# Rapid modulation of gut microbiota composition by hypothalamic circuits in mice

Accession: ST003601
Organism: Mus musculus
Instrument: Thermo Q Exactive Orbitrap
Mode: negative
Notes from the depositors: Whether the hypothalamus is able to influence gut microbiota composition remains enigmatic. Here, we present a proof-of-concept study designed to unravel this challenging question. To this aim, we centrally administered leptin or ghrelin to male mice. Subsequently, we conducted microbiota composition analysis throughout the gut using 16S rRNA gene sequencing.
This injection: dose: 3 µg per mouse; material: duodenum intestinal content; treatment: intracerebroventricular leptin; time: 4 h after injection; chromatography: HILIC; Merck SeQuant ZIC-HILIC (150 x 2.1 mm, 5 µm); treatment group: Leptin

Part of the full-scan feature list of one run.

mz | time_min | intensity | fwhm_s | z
425.1810 | 10.13 | 7.9e4 | 31 | -
183.0052 | 10.13 | 7.9e4 | 35 | -
408.8812 | 10.13 | 7.9e4 | 31 | -
114.0209 | 10.13 | 6.7e4 | 67 | -
132.9743 | 10.13 | 6.1e4 | 35 | -
275.0537 | 10.19 | 5.2e5 | 31 | -
345.1783 | 10.19 | 2.6e5 | 25 | -
354.1441 | 10.19 | 2.5e5 | 13 | -
352.1512 | 10.19 | 2.2e5 | 9 | -
439.1965 | 10.19 | 1.9e5 | 22 | -
199.0386 | 10.19 | 1.8e5 | 19 | -
187.0201 | 10.19 | 1.7e5 | 16 | -
400.2208 | 10.19 | 1.7e5 | 22 | -
390.8705 | 10.19 | 1.6e5 | 41 | -
132.9557 | 10.19 | 1.3e5 | 16 | -
223.9005 | 10.19 | 1.2e5 | 31 | -
317.0103 | 10.19 | 1.2e5 | 13 | -
296.9815 | 10.19 | 1.1e5 | 25 | -
472.2410 | 10.19 | 1.1e5 | 31 | -
255.0293 | 10.19 | 8.5e4 | 31 | -
128.0189 | 10.19 | 7.9e4 | 41 | -
235.9540 | 10.19 | 7.9e4 | 25 | -
397.1683 | 10.19 | 7.3e4 | 32 | -
381.1547 | 10.19 | 6.9e4 | 16 | -
90.9888 | 10.19 | 6.2e4 | 44 | -
104.9552 | 10.19 | 5.3e4 | 13 | -
141.9868 | 10.19 | 4.7e4 | 28 | -
146.0471 | 10.24 | 6.6e5 | 41 | -
244.1304 | 10.24 | 5.7e5 | 13 | -
131.0362 | 10.24 | 4.5e5 | 38 | -
116.0367 | 10.24 | 3.7e5 | 54 | -
130.0522 | 10.24 | 3.6e5 | 28 | -
172.0990 | 10.24 | 3.5e5 | 41 | -
221.9033 | 10.24 | 3.1e5 | 31 | -
73.0296 | 10.24 | 2.7e5 | 25 | -
184.9935 | 10.24 | 2.4e5 | 16 | -
161.0103 | 10.24 | 1.6e5 | 28 | -
125.0005 | 10.24 | 1.4e5 | 35 | -
280.1068 | 10.24 | 1.3e5 | 13 | -
113.0006 | 10.24 | 1.2e5 | 41 | -
